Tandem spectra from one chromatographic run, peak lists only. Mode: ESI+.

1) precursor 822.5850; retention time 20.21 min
86.0963;34,
104.1066;796,
105.1100;34,
132.1012;262,
178.1066;51,
184.0726;89,
494.3452;22,
822.5828;1000

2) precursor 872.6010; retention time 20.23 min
86.0963;23,
104.1067;644,
105.1098;36,
132.1013;222,
133.1045;14,
178.1066;37,
544.3610;46,
545.3649;15,
872.5991;1000

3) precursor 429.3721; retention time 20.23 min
85.1007;25,
95.0856;25,
109.1008;23,
135.0800;29,
137.0955;51,
149.0958;125,
163.1111;98,
165.0904;1000,
166.0937;98,
173.0960;26,
175.1114;24,
176.0827;20,
177.0903;135,
191.1061;195,
192.1097;21,
205.1216;107,
219.1372;24,
429.3704;842

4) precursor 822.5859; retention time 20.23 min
86.0963;29,
104.1065;791,
105.1097;34,
132.1014;272,
178.1063;46,
184.0724;107,
494.3466;24,
822.5828;1000

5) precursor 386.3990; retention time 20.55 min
74.0601;216,
85.1018;35,
386.3993;1000

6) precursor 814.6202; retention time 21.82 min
104.1081;33,
184.0731;136,
814.6198;1000

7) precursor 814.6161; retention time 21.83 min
104.1072;39,
184.0735;131,
185.0782;24,
814.6173;1000

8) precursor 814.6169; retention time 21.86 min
104.1077;25,
184.0741;78,
814.6198;1000

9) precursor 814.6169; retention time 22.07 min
104.1078;135,
132.1021;44,
184.0742;118,
814.6173;1000

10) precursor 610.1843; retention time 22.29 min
73.0467;742,
147.0650;371,
149.0447;256,
167.0548;76,
221.0839;492,
222.0839;120,
239.0949;285,
266.9977;354,
267.9989;93,
281.0500;385,
285.0088;374,
286.0099;114,
299.0613;315,
355.0688;1000,
356.0697;252,
357.0664;127,
400.9845;113,
610.1811;748

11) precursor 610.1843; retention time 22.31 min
73.0467;1000,
147.0650;435,
149.0446;409,
221.0836;583,
222.0851;107,
239.0940;324,
266.9980;539,
267.9984;117,
281.0503;418,
282.0497;113,
285.0091;464,
286.0096;101,
299.0609;364,
355.0686;794,
356.0697;233,
357.0660;134,
400.9841;149,
610.1804;631

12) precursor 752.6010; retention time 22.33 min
81.0699;20,
86.0964;39,
95.0858;28,
104.1068;1000,
105.1101;50,
119.0852;22,
132.1015;329,
133.1033;38,
178.1069;69,
307.2978;22,
361.2728;87,
392.2911;51,
750.5847;63,
752.5986;783

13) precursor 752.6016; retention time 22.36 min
86.0960;35,
95.0854;20,
104.1068;1000,
105.1105;51,
132.1016;317,
133.1035;34,
178.1069;69,
294.3152;20,
361.2717;76,
392.2911;33,
750.5823;54,
752.5983;827

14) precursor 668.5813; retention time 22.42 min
85.0284;812,
95.0860;74,
97.1016;53,
118.0862;276,
121.1014;54,
144.1022;94,
177.1634;90,
195.1734;72,
297.2075;135,
668.5793;1000

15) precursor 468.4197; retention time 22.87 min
81.0695;37,
83.0854;73,
95.0856;26,
97.1010;108,
468.4183;1000

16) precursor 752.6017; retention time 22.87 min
86.0964;33,
91.0544;18,
93.0700;21,
95.0860;29,
104.1068;877,
105.1098;32,
119.0851;25,
121.1009;19,
132.1015;270,
133.1041;30,
178.1077;50,
203.1786;22,
294.3142;25,
361.2719;127,
362.2764;25,
392.2915;71,
611.5366;28,
752.5983;1000

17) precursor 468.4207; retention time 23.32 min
81.0705;49,
83.0859;105,
97.1014;105,
468.4199;1000

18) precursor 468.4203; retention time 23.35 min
81.0702;37,
83.0861;73,
97.1015;108,
468.4193;1000

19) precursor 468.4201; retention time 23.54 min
81.0701;50,
83.0857;96,
97.1013;147,
468.4195;1000

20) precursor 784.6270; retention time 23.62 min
86.0975;30,
96.0815;37,
121.1023;31,
147.1163;26,
184.0734;1000,
185.0764;55,
236.1510;63,
259.2421;54,
276.2686;441,
277.2720;88,
294.2810;48,
328.3228;56,
500.3967;40,
522.3798;54,
604.5643;101,
605.5675;37,
766.6135;234,
767.6193;100

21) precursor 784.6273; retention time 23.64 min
86.0966;35,
125.0006;26,
184.0733;1000,
185.0767;55,
236.1491;37,
259.2413;45,
276.2684;397,
277.2711;83,
294.2791;35,
328.3226;38,
500.3968;27,
522.3778;48,
604.5649;85,
605.5691;25,
766.6164;178,
767.5751;44,
767.6189;82,
768.6223;23

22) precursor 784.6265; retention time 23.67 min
86.0970;32,
124.9999;25,
184.0737;1000,
185.0771;76,
236.1496;28,
259.2421;54,
276.2693;331,
277.2725;69,
294.2791;34,
328.3214;44,
500.3944;21,
522.3781;34,
604.5633;64,
605.5679;27,
766.5795;95,
766.6175;171,
767.6205;84,
782.5758;33

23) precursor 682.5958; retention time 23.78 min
85.0285;838,
144.1022;63,
339.2513;49,
682.5940;1000

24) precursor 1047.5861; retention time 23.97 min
126.0316;78,
150.0324;55,
168.0417;53,
234.0546;58,
252.0636;775,
253.0680;57,
262.2532;180,
270.0741;596,
280.2637;83,
500.4825;278,
501.4880;116,
518.4927;590,
519.4971;250,
520.5040;66,
530.1049;135,
1047.5863;1000

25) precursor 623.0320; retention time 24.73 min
331.9556;233,
393.9693;384,
413.9755;234,
415.9747;285,
475.9935;286,
477.9899;409,
540.0075;790,
623.0303;1000

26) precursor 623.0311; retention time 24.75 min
393.9716;390,
413.9749;257,
455.9909;199,
475.9927;263,
477.9925;335,
540.0058;652,
558.0171;251,
623.0320;1000

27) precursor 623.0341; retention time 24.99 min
393.9714;294,
413.9774;193,
415.9728;228,
455.9863;252,
475.9957;253,
477.9915;341,
540.0070;593,
623.0302;1000

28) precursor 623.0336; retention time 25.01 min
331.9549;248,
393.9697;371,
455.9887;332,
475.9923;298,
477.9873;400,
540.0069;820,
623.0321;1000

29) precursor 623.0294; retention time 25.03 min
393.9724;434,
477.9882;369,
540.0062;725,
623.0316;1000

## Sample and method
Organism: Orbicella faveolata
MS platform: impact II
Preparation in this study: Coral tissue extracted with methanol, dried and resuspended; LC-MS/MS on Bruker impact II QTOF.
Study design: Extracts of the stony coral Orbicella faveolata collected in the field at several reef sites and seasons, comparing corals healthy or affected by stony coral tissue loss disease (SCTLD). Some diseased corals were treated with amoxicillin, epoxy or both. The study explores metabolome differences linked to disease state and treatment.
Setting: Sand
Material: coral tissue extract
Time: Winter
Health: SCTLD present
Project: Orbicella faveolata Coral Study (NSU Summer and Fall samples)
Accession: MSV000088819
